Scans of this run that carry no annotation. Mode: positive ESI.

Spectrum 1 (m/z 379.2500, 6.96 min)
m/e,intensity
97.9973,2
124.1573,2
321.2104,9
339.2215,17
357.2314,11
379.2458,100

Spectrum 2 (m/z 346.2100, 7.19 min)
m/e,intensity
59.9579,11
80.9481,19
90.9768,21
132.1342,11
181.9531,10
189.9695,12
202.0619,11
346.2075,100

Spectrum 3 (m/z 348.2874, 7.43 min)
m/e,intensity
90.9767,18
307.2246,100
348.2878,28

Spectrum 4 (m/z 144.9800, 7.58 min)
m/e,intensity
62.9295,16
103.9556,12
121.9662,100
144.9822,5

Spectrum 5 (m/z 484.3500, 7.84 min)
m/e,intensity
58.9110,3
64.9778,15
69.0976,4
91.1206,3
128.0890,3
217.0022,4
241.9831,4
321.2771,44
349.2118,39
484.3524,100

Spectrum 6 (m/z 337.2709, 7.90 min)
m/e,intensity
64.9780,15
65.8854,2
73.0077,2
90.0978,2
90.9766,3
189.0065,2
203.0200,2
337.2716,100

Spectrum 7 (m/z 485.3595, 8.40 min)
m/e,intensity
64.9780,14
97.0905,8
135.9431,6
170.0876,8
485.3618,100

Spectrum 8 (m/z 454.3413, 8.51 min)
m/e,intensity
101.0016,2
124.0482,3
172.0497,12
305.2809,6
310.0906,3
315.9705,4
388.9968,3
454.3423,100

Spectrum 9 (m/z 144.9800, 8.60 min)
m/e,intensity
62.9295,19
103.9556,12
121.9662,100
144.9823,5

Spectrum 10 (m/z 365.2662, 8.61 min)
m/e,intensity
160.9206,7
184.8892,31
241.2250,5
365.2665,100

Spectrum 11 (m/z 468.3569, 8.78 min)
m/e,intensity
55.9470,1
170.1341,2
184.8892,3
186.0654,12
244.7964,2
305.2816,10
359.3402,1
398.4583,1
468.3578,100

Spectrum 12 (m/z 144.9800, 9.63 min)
m/e,intensity
62.9295,16
103.9556,10
121.9662,100
144.9823,6

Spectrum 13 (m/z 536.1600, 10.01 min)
m/e,intensity
73.0471,12
91.0574,20
149.0451,17
167.0555,44
195.9706,7
223.0632,5
225.0433,5
239.0948,10
263.9586,7
281.0506,13
283.0303,5
299.0614,100
300.0615,11
331.9467,4
344.9753,12
359.0284,7
415.0365,10

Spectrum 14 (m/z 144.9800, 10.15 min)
m/e,intensity
62.9295,17
103.9556,11
121.9662,100
144.9822,6

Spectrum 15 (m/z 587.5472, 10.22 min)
m/e,intensity
57.0340,6
59.0496,17
79.9098,6
125.1031,7
247.1865,6
255.0410,7
587.5485,100

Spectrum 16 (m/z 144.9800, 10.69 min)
m/e,intensity
62.9295,18
103.9556,10
121.9662,100
144.9823,6

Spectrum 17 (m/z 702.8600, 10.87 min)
m/e,intensity
59.0497,4
90.9767,42
134.0922,4
154.9613,5
158.9643,44
226.9520,100
240.8742,4
362.9269,9

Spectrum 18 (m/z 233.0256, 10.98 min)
m/e,intensity
67.0180,5
70.0855,6
87.9771,76
104.0082,100
105.0037,7
117.9210,8
120.0073,6
147.0143,13

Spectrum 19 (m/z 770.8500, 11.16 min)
m/e,intensity
58.0508,6
59.0496,11
90.9765,60
91.9146,9
148.9683,7
158.9642,55
226.9519,100
322.3072,9
437.6960,8
647.3914,8
766.8627,8

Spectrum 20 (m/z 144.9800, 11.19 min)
m/e,intensity
62.9295,18
103.9557,11
121.9663,100
144.9823,6

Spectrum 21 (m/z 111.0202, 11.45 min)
m/e,intensity
67.0972,39
69.0452,86
70.0655,67
88.0043,100
97.0094,45

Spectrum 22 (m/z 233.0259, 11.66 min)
m/e,intensity
87.9771,69
104.0084,100
105.0036,8
130.0316,6
147.0144,15

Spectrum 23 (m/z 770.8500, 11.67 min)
m/e,intensity
90.9767,53
115.9934,6
158.9644,55
226.9518,100
239.8206,5
294.9427,5
298.1848,5
361.8541,8
362.9279,8
367.4554,5

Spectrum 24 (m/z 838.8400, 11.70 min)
m/e,intensity
59.0496,10
90.9768,33
103.9254,4
158.9643,36
201.0718,4
226.9521,100
362.9279,8
430.9157,6
465.5622,6

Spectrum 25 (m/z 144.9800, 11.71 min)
m/e,intensity
62.9295,18
103.9556,12
121.9662,100
144.9823,5

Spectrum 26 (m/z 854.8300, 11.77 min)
m/e,intensity
64.9779,33
90.9767,25
158.9639,16
174.9533,100
200.9522,63
226.9514,13
242.9407,21
310.9284,49
378.9153,30
446.9027,6

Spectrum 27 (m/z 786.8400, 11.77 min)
m/e,intensity
64.9778,39
90.9768,7
158.9644,8
174.9532,100
200.9523,55
226.9521,7
242.9402,18
310.9276,38
378.9145,18
770.6201,4

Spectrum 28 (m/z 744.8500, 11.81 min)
m/e,intensity
64.9778,58
90.9768,4
200.9525,100
336.9274,24

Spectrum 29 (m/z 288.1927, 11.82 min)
m/e,intensity
80.9480,37
82.9453,16
83.0604,26
90.9769,15
124.0871,35
165.1139,100
166.0978,20
216.7869,4

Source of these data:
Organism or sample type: Rattus norvegicus
Instrument: Q Exactive
Preparation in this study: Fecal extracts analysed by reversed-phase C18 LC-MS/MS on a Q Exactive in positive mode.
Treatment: control diet
Material: feces
Data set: ONR Primary - Rat - fecal
Keywords: ONR, Stool, metabolomics, sleep, GNPS
